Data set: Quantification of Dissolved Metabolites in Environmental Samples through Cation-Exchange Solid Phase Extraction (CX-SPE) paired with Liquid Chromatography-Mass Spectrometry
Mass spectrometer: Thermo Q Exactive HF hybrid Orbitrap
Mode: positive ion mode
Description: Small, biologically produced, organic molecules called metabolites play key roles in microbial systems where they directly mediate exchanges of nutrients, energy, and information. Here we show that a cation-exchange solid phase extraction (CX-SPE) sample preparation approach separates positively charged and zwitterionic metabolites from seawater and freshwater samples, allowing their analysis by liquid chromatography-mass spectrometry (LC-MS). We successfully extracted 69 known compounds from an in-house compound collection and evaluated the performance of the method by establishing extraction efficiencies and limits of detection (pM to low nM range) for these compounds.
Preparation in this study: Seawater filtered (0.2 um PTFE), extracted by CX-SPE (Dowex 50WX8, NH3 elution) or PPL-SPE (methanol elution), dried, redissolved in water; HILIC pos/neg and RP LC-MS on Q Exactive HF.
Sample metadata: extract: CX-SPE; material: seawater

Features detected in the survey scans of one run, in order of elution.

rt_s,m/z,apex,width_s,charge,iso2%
107,396.169,4.0e4,45,-,-
107,220.170,3.8e4,5,-,-
107,161.096,3.5e4,39,-,-
107,136.112,3.5e4,6,-,-
108,165.102,7.1e4,37,-,-
108,476.307,7.0e4,9,-,-
108,405.054,7.0e4,229,-,-
108,336.326,5.6e4,28,-,-
108,133.064,5.3e4,116,-,-
108,229.228,4.8e4,9,-,-
108,177.128,4.5e4,11,-,-
108,354.312,4.4e4,6,-,-
108,137.107,4.3e4,33,-,-
108,237.196,3.9e4,11,-,-
108,206.139,3.9e4,8,-,-
108,177.102,3.8e4,6,-,-
108,175.075,3.6e4,6,-,-
108,407.050,3.2e4,7,-,-
108,102.055,2.9e4,19,-,-
109,109.102,9.8e4,28,-,-
109,221.075,9.3e4,10,-,-
109,190.123,7.4e4,14,-,-
109,166.123,6.1e4,22,-,-
109,209.138,6.1e4,6,-,-
109,257.165,4.8e4,40,-,-
109,137.096,4.7e4,26,-,-
109,234.113,4.2e4,16,-,-
109,93.070,4.1e4,23,-,-
109,250.144,4.1e4,11,-,-
109,248.128,3.9e4,7,-,-
109,275.278,3.8e4,26,-,-
109,162.103,3.4e4,40,-,-
109,259.165,3.4e4,6,-,-
109,183.521,3.3e4,9,-,-
110,196.118,9.2e4,6,-,-
110,243.226,7.2e4,9,-,-
110,210.149,6.0e4,18,-,-
110,286.157,5.1e4,12,-,-
110,210.092,4.1e4,13,-,-
110,208.170,3.8e4,29,-,-
110,174.092,3.6e4,28,-,-
110,251.197,3.4e4,6,-,-
110,506.206,3.2e4,12,-,-
111,215.125,6.9e4,7,-,-
111,230.140,6.6e4,131,-,-
111,154.123,5.6e4,26,-,-
111,314.180,3.9e4,18,-,-
111,216.102,3.3e4,9,-,-
111,663.454,2.8e4,9,-,-
111,399.347,2.5e4,8,-,-
112,384.222,7.0e4,57,-,-
112,141.091,4.4e4,25,-,-
112,266.139,3.6e4,19,-,-
112,139.112,3.5e4,13,-,-
112,88.051,3.4e4,85,-,-
112,133.084,2.4e4,8,-,-
113,223.154,8.8e4,12,-,-
113,336.181,7.2e4,137,-,-
113,216.159,6.4e4,26,-,-
113,156.081,6.2e4,11,-,-
113,187.080,5.8e4,6,-,-
113,220.133,5.5e4,25,-,-
113,327.201,5.4e4,7,-,-
113,228.160,4.7e4,25,-,-
113,206.118,4.2e4,24,-,-
113,678.996,4.1e4,25,-,-
113,180.139,4.1e4,14,-,-
113,142.098,3.6e4,8,-,-
113,184.822,3.4e4,9,-,-
113,236.081,3.3e4,6,-,-
113,227.298,3.1e4,9,-,-
113,115.123,3.0e4,8,-,-
113,185.129,2.7e4,7,-,-
114,103.076,7.0e4,8,-,-
114,144.081,6.3e4,11,-,-
114,230.118,4.3e4,30,-,-
114,288.228,4.0e4,5,-,-
114,371.092,3.6e4,23,-,-
114,68.050,2.9e4,12,-,-
114,236.128,2.7e4,16,-,-
115,122.060,6.9e4,13,-,-
115,134.090,5.4e4,11,-,-
115,467.151,2.8e4,5,-,-
116,202.087,5.7e4,34,-,-
116,198.124,3.9e4,10,-,-
116,348.134,3.6e4,4,-,-
116,299.161,3.6e4,16,-,-
116,108.081,3.3e4,42,-,-
116,139.098,3.3e4,22,-,-
116,102.067,3.2e4,21,-,-
117,210.058,9.1e4,28,-,-
117,121.029,4.2e4,17,-,-
117,339.265,3.5e4,16,-,-
117,240.123,3.3e4,7,-,-
117,407.050,2.6e4,14,-,-
117,302.139,2.3e4,7,-,-
118,341.104,9.3e4,28,-,-
118,130.065,9.1e4,9,-,-
118,186.149,8.3e4,15,-,-
118,193.134,7.7e4,135,-,-
118,124.112,7.5e4,21,-,-
118,128.071,6.1e4,8,-,-
118,324.077,4.4e4,134,-,-
118,256.166,4.2e4,7,-,-
118,154.050,4.1e4,8,-,-
118,229.155,3.8e4,10,-,-
118,199.144,3.2e4,12,-,-
118,227.292,3.1e4,19,-,-
118,178.058,2.5e4,18,-,-
119,209.139,6.9e4,6,-,-
119,224.186,5.1e4,6,-,-
119,125.096,4.1e4,32,-,-
119,198.055,4.1e4,13,-,-
119,134.097,3.4e4,38,-,-
119,277.191,3.3e4,10,-,-
119,394.234,3.1e4,4,-,-
119,199.097,2.8e4,8,-,-
120,202.144,3.4e4,9,-,-
120,151.092,3.2e4,5,-,-
120,284.978,2.9e4,4,-,-
120,316.176,2.8e4,19,-,-
120,260.959,2.6e4,5,-,-
120,120.066,2.4e4,6,-,-
121,148.076,9.5e4,12,-,-
121,298.156,9.0e4,8,-,-
121,343.296,7.6e4,30,-,-
121,185.118,6.7e4,12,-,-
121,121.086,5.7e4,5,-,-
121,143.107,5.5e4,6,-,-
121,153.102,5.1e4,30,-,-
121,85.065,3.7e4,11,-,-
121,171.102,3.0e4,5,-,-
121,226.122,2.6e4,12,-,-
122,248.186,8.2e4,10,-,-
122,157.076,3.2e4,11,-,-
122,140.986,2.4e4,9,-,-
122,296.171,5.1e4,17,-,-
122,284.207,5.0e4,7,-,-
122,244.155,3.8e4,34,-,-
122,173.129,2.9e4,9,-,-
122,142.098,2.0e4,5,-,-
123,111.044,6.3e4,7,-,-
123,106.066,2.7e4,6,-,-
123,124.040,2.6e4,15,-,-
123,89.080,2.5e4,6,-,-
123,105.074,2.0e4,9,-,-
124,195.113,3.3e4,9,-,-
124,512.504,2.0e4,9,-,-
125,394.234,2.8e4,7,-,-
126,152.128,9.5e4,6,-,-
126,274.213,2.8e4,9,-,-
127,134.071,8.2e4,10,-,-
127,323.057,2.9e4,19,-,-
127,139.095,2.4e4,10,-,-
128,230.970,8.7e4,6,-,-
128,442.058,5.8e4,7,-,-
128,155.118,4.7e4,13,-,-
128,194.064,4.7e4,8,-,-
128,115.089,4.6e4,4,-,-
128,182.139,4.1e4,4,-,-
128,271.996,4.1e4,4,-,-
128,653.147,3.8e4,4,-,-
128,402.234,3.7e4,6,-,-
128,210.170,3.4e4,5,-,-
128,110.097,2.6e4,10,-,-
128,170.081,2.2e4,8,-,-
129,133.086,9.5e4,7,-,-
129,340.260,2.5e4,6,-,-
129,117.066,2.5e4,14,-,-
129,151.112,2.4e4,8,-,-
129,663.454,2.2e4,9,-,-
129,146.118,2.2e4,7,-,-
130,214.050,9.4e4,9,-,-
130,123.056,6.3e4,13,-,-
130,177.113,6.0e4,9,-,-
130,112.062,5.9e4,16,-,-
130,143.118,5.1e4,12,-,-
130,145.076,4.6e4,60,-,-
130,449.338,3.4e4,26,-,-
130,398.125,2.9e4,26,-,-
130,590.064,2.9e4,15,-,-
130,86.097,2.3e4,33,-,-
130,438.179,2.2e4,9,-,-
130,158.081,2.1e4,8,-,-
130,101.108,2.1e4,7,-,-
130,144.928,2.0e4,7,-,-
131,200.165,7.9e4,29,-,-
131,200.071,6.0e4,9,-,-
131,96.056,5.7e4,27,-,-
131,140.071,5.1e4,11,-,-
131,458.025,3.8e4,26,-,-
131,193.002,2.9e4,9,-,-
131,161.071,2.7e4,4,-,-
131,236.082,2.6e4,12,-,-
131,91.042,2.4e4,11,-,-
131,169.122,2.1e4,5,-,-
132,382.259,5.7e4,8,-,-
132,200.107,3.3e4,7,-,-
132,251.139,2.9e4,11,-,-
132,447.160,2.8e4,6,-,-
133,182.154,9.8e4,8,-,-
133,146.060,9.7e4,8,-,-
133,358.207,7.9e4,6,-,-
133,284.197,7.3e4,10,-,-
133,138.066,6.8e4,9,-,-
133,262.119,6.4e4,5,-,-
133,242.118,4.7e4,4,-,-
133,297.049,3.2e4,122,-,-
133,131.061,3.0e4,5,-,-
134,132.102,8.4e4,17,-,-
134,160.076,5.4e4,13,-,-
134,285.229,5.0e4,6,-,-
135,139.087,8.7e4,28,-,-
135,155.107,8.3e4,6,-,-
135,266.175,6.2e4,4,-,-
135,195.113,5.6e4,10,-,-
135,188.165,5.2e4,4,-,-
135,206.081,4.3e4,8,-,-
135,120.081,4.0e4,16,-,-
135,169.086,3.9e4,4,-,-
135,204.124,3.7e4,13,-,-
135,222.149,3.6e4,12,-,-
135,163.087,3.6e4,15,-,-
135,252.123,3.4e4,16,-,-
135,84.081,3.2e4,132,-,-
135,68.050,3.1e4,141,-,-
135,108.056,3.0e4,14,-,-
135,215.139,3.0e4,6,-,-
135,167.118,3.0e4,42,-,-
135,215.103,3.0e4,17,-,-
135,148.112,2.9e4,92,-,-
135,141.114,2.2e4,8,-,-
136,133.086,9.6e4,4,-,-
136,164.071,9.6e4,5,-,-
136,174.113,9.4e4,4,-,-
136,88.040,9.1e4,4,-,-
136,217.107,8.6e4,4,-,-
136,183.113,8.5e4,7,-,-
136,224.128,8.2e4,6,-,-
136,167.107,8.1e4,6,-,-
136,141.102,8.0e4,8,-,-
136,182.081,7.9e4,6,-,-
136,208.097,7.7e4,11,-,-
136,182.118,7.7e4,33,-,-
136,167.082,7.5e4,8,-,-
136,169.097,7.3e4,7,-,-
136,249.124,7.2e4,17,-,-
136,137.071,7.2e4,9,-,-
136,209.093,7.2e4,5,-,-
136,211.108,6.8e4,5,-,-
136,202.144,6.7e4,5,-,-
136,439.121,6.7e4,3,-,-
136,120.056,6.6e4,11,-,-
136,184.097,6.5e4,8,-,-
136,222.113,6.3e4,9,-,-
136,153.066,6.3e4,6,-,-
136,209.129,6.2e4,9,-,-
136,195.077,6.1e4,8,-,-
136,224.092,5.9e4,8,-,-
136,106.066,5.6e4,8,-,-
136,214.144,5.4e4,24,-,-
136,180.066,5.3e4,8,-,-
136,236.128,5.3e4,4,-,-
136,237.123,5.2e4,11,-,-
136,220.097,5.2e4,8,-,-
136,238.108,5.1e4,7,-,-
136,202.108,5.1e4,7,-,-
136,240.123,4.7e4,7,-,-
136,226.108,4.6e4,8,-,-
136,242.139,4.2e4,9,-,-
136,185.129,4.0e4,25,-,-
136,216.124,4.0e4,26,-,-
136,244.118,3.9e4,12,-,-
136,232.155,3.9e4,5,-,-
136,235.108,3.8e4,12,-,-
136,281.150,3.6e4,24,-,-
136,245.150,3.5e4,10,-,-
136,267.133,3.5e4,4,-,-
136,266.139,3.4e4,5,-,-
136,243.134,3.4e4,18,-,-
136,93.070,3.3e4,10,-,-
136,179.082,3.3e4,6,-,-
136,173.071,3.1e4,74,-,-
136,81.071,3.0e4,9,-,-
136,254.139,2.6e4,4,-,-
136,201.124,2.6e4,6,-,-
136,183.102,2.4e4,4,-,-
137,190.050,9.6e4,9,-,-
137,134.060,7.0e4,4,-,-
137,359.243,6.3e4,5,-,-
137,372.239,6.1e4,5,-,-
137,198.124,6.1e4,27,-,-
137,142.098,6.0e4,10,-,-
137,225.123,5.7e4,7,-,-
137,229.118,5.6e4,46,-,-
137,247.167,5.5e4,4,-,-
137,233.186,5.4e4,4,-,-
137,244.166,5.1e4,5,-,-
137,83.050,4.6e4,6,-,-
137,315.301,4.4e4,26,-,-
137,155.082,4.1e4,16,-,-
137,280.121,3.8e4,53,-,-
137,216.066,3.7e4,11,-,-
137,197.092,3.6e4,6,-,-
137,229.155,3.5e4,17,-,-
137,280.155,3.3e4,6,-,-
137,299.160,3.3e4,15,-,-
137,164.093,3.1e4,22,-,-
137,115.123,2.8e4,20,-,-
137,113.060,2.5e4,78,-,-
138,506.206,5.2e4,9,-,-
138,170.129,2.8e4,5,-,-
138,216.095,2.6e4,33,-,-
138,121.076,2.4e4,18,-,-
139,410.184,3.0e4,44,-,-
139,246.134,2.5e4,9,-,-
139,438.180,5.6e4,14,-,-
139,329.280,4.1e4,50,-,-
139,613.246,3.5e4,15,-,-
139,179.064,3.0e4,119,-,-
139,439.211,2.8e4,34,-,-
139,126.075,2.7e4,8,-,-
139,524.216,2.4e4,20,-,-
140,336.148,8.1e4,16,-,-
140,256.059,5.3e4,64,-,-
140,461.139,5.2e4,24,-,-
140,156.077,4.4e4,60,-,-
140,251.055,3.8e4,27,-,-
140,252.138,3.1e4,18,-,-
140,298.176,2.8e4,115,-,-
140,140.118,2.7e4,13,-,-
140,119.061,2.7e4,12,-,-
140,150.113,2.6e4,31,-,-
140,195.088,2.4e4,91,-,-
141,505.222,7.2e4,22,-,-
141,230.248,6.3e4,160,-,-
141,550.710,3.9e4,20,-,-
141,226.122,3.7e4,17,-,-
141,382.201,3.7e4,14,-,-
141,145.097,3.3e4,42,-,-
141,399.347,2.9e4,59,-,-
141,105.074,2.7e4,110,-,-
141,411.261,2.1e4,15,-,-
141,194.129,1.9e4,7,-,-
141,139.075,1.9e4,9,-,-
141,127.062,1.6e4,11,-,-
142,503.124,6.8e4,34,-,-
142,578.275,5.2e4,24,-,-
142,474.145,3.6e4,29,-,-
142,467.147,3.3e4,28,-,-
142,391.190,3.2e4,93,-,-
142,505.121,2.8e4,30,-,-
142,61.062,2.7e4,28,-,-
142,403.234,2.5e4,14,-,-
142,108.045,2.2e4,23,-,-
143,445.667,3.3e4,24,-,-
143,340.123,2.5e4,29,-,-
143,73.066,2.4e4,29,-,-
143,96.058,2.2e4,91,-,-
144,453.190,1.9e4,22,-,-
145,164.136,2.6e4,50,-,-
145,138.969,2.1e4,113,-,-
147,170.027,2.0e4,9,-,-
147,82.053,1.5e4,18,-,-
148,166.975,6.3e4,118,-,-
148,294.033,4.2e4,31,-,-
148,91.095,3.3e4,66,-,-
148,226.053,3.3e4,17,-,-
148,136.971,2.5e4,11,-,-
148,452.322,2.2e4,11,-,-
148,368.601,1.9e4,8,-,-
148,88.022,1.5e4,6,-,-
148,184.108,1.4e4,12,-,-
149,245.096,2.3e4,27,-,-
149,149.060,2.2e4,7,-,-
149,475.143,2.2e4,26,-,-
149,215.088,1.4e4,10,-,-
150,135.102,2.7e4,71,-,-
150,194.129,1.7e4,22,-,-
151,115.123,2.5e4,9,-,-
151,579.688,2.4e4,17,-,-
151,141.114,2.0e4,13,-,-
152,155.087,2.9e4,103,-,-
152,161.096,2.1e4,59,-,-
153,126.078,4.3e4,89,-,-
153,211.293,2.5e4,17,-,-
153,91.042,2.5e4,167,-,-
153,383.134,1.9e4,25,-,-
153,273.147,1.5e4,11,-,-
154,127.050,3.3e4,30,-,-
154,452.322,2.2e4,17,-,-
154,144.081,1.8e4,25,-,-
154,228.215,1.6e4,7,-,-
154,217.089,1.4e4,5,-,-
154,240.123,1.3e4,10,-,-
155,512.504,3.0e4,91,-,-
155,179.126,2.2e4,12,-,-
155,242.285,1.7e4,10,-,-
156,182.191,1.8e4,7,-,-
156,410.375,1.7e4,11,-,-
